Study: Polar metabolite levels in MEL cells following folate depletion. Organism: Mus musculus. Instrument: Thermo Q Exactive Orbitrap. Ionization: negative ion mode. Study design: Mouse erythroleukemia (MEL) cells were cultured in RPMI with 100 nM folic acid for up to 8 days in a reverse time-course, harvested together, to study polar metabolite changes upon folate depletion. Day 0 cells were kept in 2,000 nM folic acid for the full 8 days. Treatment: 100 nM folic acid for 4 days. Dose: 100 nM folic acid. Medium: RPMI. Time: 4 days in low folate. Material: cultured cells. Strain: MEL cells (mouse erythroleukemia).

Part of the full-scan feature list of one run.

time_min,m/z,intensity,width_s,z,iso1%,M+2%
19.27,286.891,1.4e5,13,-,-,-
19.27,146.987,9.5e4,9,-,-,-
19.29,364.875,1.9e5,18,-,-,-
19.29,122.932,1.1e5,16,-,-,-
19.29,205.975,8.4e4,10,-,-,-
19.32,182.989,4.9e5,41,-,-,-
19.32,122.963,4.3e5,17,-,-,-
19.32,909.374,1.7e5,9,-,-,-
19.32,328.880,1.7e5,49,-,-,-
19.32,352.895,1.1e5,14,-,-,-
19.34,188.933,5.0e5,10,-,-,-
19.34,228.923,3.7e5,11,-,-,-
19.34,400.848,2.6e5,11,-,-,-
19.34,344.879,2.5e5,27,-,-,-
19.34,291.896,2.5e5,37,-,-,-
19.34,478.859,2.2e5,38,-,-,-
19.34,122.975,2.1e5,30,-,-,-
19.36,101.013,7.6e4,14,-,-,-
19.36,100.953,7.1e4,7,-,-,-
19.39,100.989,2.9e5,11,-,-,-
19.41,222.916,2.0e5,56,-,-,-
19.41,101.981,9.0e4,19,-,-,-
19.44,885.700,1.2e5,7,-,-,-
19.44,958.681,5.6e4,7,-,-,-
19.44,96.985,5.5e4,27,-,-,-
19.46,693.767,2.3e5,9,-,-,-
19.46,640.783,2.2e5,10,-,-,-
19.46,726.752,2.0e5,9,1,21,-
19.46,342.884,1.9e5,13,-,-,-
19.46,567.804,1.8e5,9,-,-,-
19.46,799.733,1.4e5,7,-,-,-
19.46,461.839,1.1e5,9,-,-,-
19.46,852.717,1.1e5,7,-,-,-
19.46,194.953,7.0e4,14,-,-,-
19.48,673.771,2.8e5,9,-,-,-
19.48,587.800,2.2e5,9,-,-,-
19.48,620.787,2.0e5,11,-,-,-
19.48,746.748,1.9e5,10,-,-,-
19.48,779.736,1.6e5,9,-,-,-
19.48,830.055,1.3e5,7,-,-,-
19.48,356.376,1.3e5,9,-,-,-
19.48,832.717,1.1e5,9,-,-,-
19.48,668.767,1.1e5,9,-,-,-
19.48,160.965,1.1e5,12,-,-,-
19.48,171.140,6.3e4,9,-,-,-
19.48,112.999,4.1e4,16,-,-,-
19.51,562.801,4.2e5,10,-,-,-
19.51,840.707,3.2e5,10,-,-,-
19.51,734.740,2.6e5,9,-,-,-
19.51,946.672,1.7e5,10,-,-,-
19.51,409.358,1.2e5,9,-,-,-
19.51,787.723,1.1e5,6,-,-,-
19.51,754.738,8.8e4,7,-,-,-
19.51,681.758,8.5e4,7,-,-,-
19.51,392.882,8.3e4,10,-,-,-
19.53,116.929,1.9e5,24,-,-,-
19.53,383.857,1.8e5,9,-,-,-
19.53,293.899,1.3e5,9,-,-,-
19.53,500.826,1.2e5,12,-,-,-
19.53,701.754,1.2e5,6,-,-,-
19.53,575.791,1.2e5,6,-,-,-
19.53,648.771,1.0e5,6,-,-,-
19.53,595.787,9.0e4,6,-,-,-
19.53,458.833,8.9e4,11,-,-,-
19.53,253.907,7.3e4,9,-,-,-
19.53,359.872,6.9e4,7,-,-,-
19.53,524.807,6.5e4,7,-,-,-
19.56,118.958,5.2e5,6,-,-,-
19.56,363.861,3.2e5,9,1,32,-
19.56,284.899,2.9e5,10,-,-,-
19.56,578.775,2.1e5,7,-,-,-
19.56,750.715,1.6e5,7,-,-,-
19.56,856.681,1.6e5,7,-,-,-
19.56,100.983,1.5e5,13,-,-,-
19.56,140.966,1.3e5,27,-,-,-
19.56,328.889,9.1e4,9,-,-,-
19.56,388.869,6.6e4,7,-,-,-
19.56,540.779,6.6e4,6,-,-,-
19.56,178.976,6.3e4,17,-,-,-
19.56,477.813,5.3e4,6,-,-,-
19.56,180.933,3.7e4,10,-,-,-
19.58,472.810,4.8e5,9,-,-,-
19.58,178.935,4.7e5,13,-,-,-
19.58,538.781,3.2e5,9,-,-,-
19.58,644.748,2.4e5,7,-,-,-
19.58,288.896,2.3e5,13,-,-,-
19.58,424.830,2.0e5,9,1,28,-
19.58,222.924,1.8e5,12,-,-,-
19.58,371.848,1.8e5,9,-,-,-
19.58,391.844,8.2e4,6,-,-,-
19.58,474.807,7.5e4,9,-,-,-
19.58,326.910,6.8e4,12,-,-,-
19.58,348.876,6.5e4,9,-,-,-
19.58,135.045,3.7e4,12,-,-,-
19.58,171.103,3.5e4,14,-,-,-
19.60,554.757,2.5e5,9,-,-,-
19.60,220.945,1.5e5,15,-,-,-
19.60,660.722,1.4e5,7,-,-,-
19.60,516.800,1.2e5,6,-,-,-
19.60,286.917,1.1e5,13,-,-,-
19.60,594.749,1.0e5,9,-,-,-
19.60,490.781,9.1e4,6,-,-,-
19.60,322.897,6.5e4,7,-,-,-
19.60,556.755,6.5e4,7,-,-,-
19.60,198.963,5.9e4,20,-,-,-
19.60,266.914,3.9e4,9,-,-,-
19.60,410.836,3.8e4,6,-,-,-
19.60,166.023,3.6e4,13,-,-,-
19.63,488.784,3.2e5,9,-,-,-
19.63,99.009,1.8e5,109,-,-,-
19.63,450.789,1.7e5,10,-,-,-
19.63,282.904,1.3e5,10,-,-,-
19.63,440.804,1.3e5,6,-,-,-
19.63,187.935,1.1e5,16,-,-,-
19.63,798.637,1.0e5,6,-,-,-
19.63,116.955,1.0e5,9,-,-,-
19.63,532.774,9.9e4,7,-,-,-
19.63,138.936,8.3e4,12,-,-,-
19.63,158.951,8.2e4,16,-,-,-
19.63,379.835,8.2e4,4,-,-,-
19.63,610.725,7.9e4,7,-,-,-
19.63,138.947,6.8e4,6,-,-,-
19.63,344.863,6.4e4,6,-,-,-
19.63,388.853,5.9e4,10,-,-,-
19.63,814.610,5.8e4,7,-,-,-
19.63,404.842,3.8e4,10,-,-,-
19.63,300.874,3.8e4,9,-,-,-
19.65,504.757,2.5e5,9,-,-,-
19.65,570.731,2.1e5,7,-,-,-
19.65,216.932,2.0e5,13,-,-,-
19.65,161.958,1.9e5,20,-,-,-
19.65,180.953,1.4e5,16,-,-,-
19.65,244.932,1.3e5,19,-,-,-
19.65,548.748,1.2e5,9,-,-,-
19.65,426.810,1.1e5,9,-,-,-
19.65,302.891,1.1e5,19,-,-,-
19.65,202.941,9.9e4,12,-,-,-
19.65,238.890,8.4e4,15,-,-,-
19.65,506.756,8.2e4,7,-,-,-
19.65,204.904,8.0e4,10,-,-,-
19.65,572.729,7.8e4,6,-,-,-
19.65,306.869,6.3e4,9,-,-,-
19.65,642.672,6.0e4,7,-,-,-
19.65,222.912,5.1e4,10,-,-,-
19.65,137.025,3.4e4,10,-,-,-
19.68,304.870,4.0e5,13,-,-,-
19.68,520.732,2.3e5,10,-,-,-
19.68,586.704,2.2e5,9,-,-,-
19.68,466.763,2.1e5,10,-,-,-
19.68,564.723,1.8e5,10,-,-,-
19.68,708.645,1.2e5,6,-,-,-
19.68,298.877,1.2e5,17,-,-,-
19.68,456.778,9.1e4,9,-,-,-
19.68,194.908,9.0e4,20,-,-,-
19.68,522.730,8.8e4,10,-,-,-
19.68,98.949,7.6e4,6,-,-,-
19.68,269.881,6.4e4,12,-,-,-
19.68,358.858,6.0e4,12,-,-,-
19.68,364.850,5.5e4,10,-,-,-
19.68,420.817,4.3e4,9,-,-,-
19.68,93.035,3.7e4,25,-,-,-
19.68,152.036,3.6e4,19,-,-,-
19.68,112.963,2.9e4,9,-,-,-
19.68,264.877,2.7e4,7,-,-,-
19.70,400.791,3.2e5,13,-,-,-
19.70,442.784,2.7e5,13,-,-,-
19.70,116.955,1.9e5,7,-,-,-
19.70,404.827,1.7e5,13,-,-,-
19.70,604.676,1.3e5,10,-,-,-
19.70,862.533,9.4e4,7,-,-,-
19.70,236.919,8.4e4,20,-,-,-
19.70,566.722,6.7e4,10,-,-,-
19.70,504.784,6.2e4,12,-,-,-
19.70,724.619,5.6e4,9,-,-,-
19.70,324.857,5.2e4,10,-,-,-
19.70,846.559,5.0e4,6,-,-,-
19.70,660.644,4.9e4,7,-,-,-
19.70,346.823,4.2e4,10,-,-,-
19.70,320.836,4.0e4,13,-,-,-
19.70,221.155,2.5e4,9,-,-,-
19.73,602.678,2.0e5,10,-,-,-
19.73,282.888,1.8e5,19,-,-,-
19.73,238.898,9.6e4,20,-,-,-
19.73,740.593,8.4e4,9,-,-,-
19.73,138.937,7.4e4,9,-,-,-
19.73,472.752,6.7e4,27,-,-,-
19.73,484.736,5.4e4,10,-,-,-
19.73,864.532,5.3e4,6,-,-,-
19.73,682.654,4.8e4,6,-,-,-
19.73,840.551,4.7e4,12,-,-,-
19.73,215.980,4.5e4,14,-,-,-
19.73,82.030,3.3e4,20,-,-,-
19.73,304.862,3.1e4,12,-,-,-
19.75,580.697,2.6e5,14,-,-,-
19.75,618.654,2.6e5,13,-,-,-
19.75,285.855,1.3e5,19,-,-,-
19.75,224.884,9.5e4,16,-,-,-
19.75,203.909,8.9e4,17,-,-,-
19.75,116.993,8.1e4,19,-,-,-
19.75,702.637,7.8e4,10,-,-,-
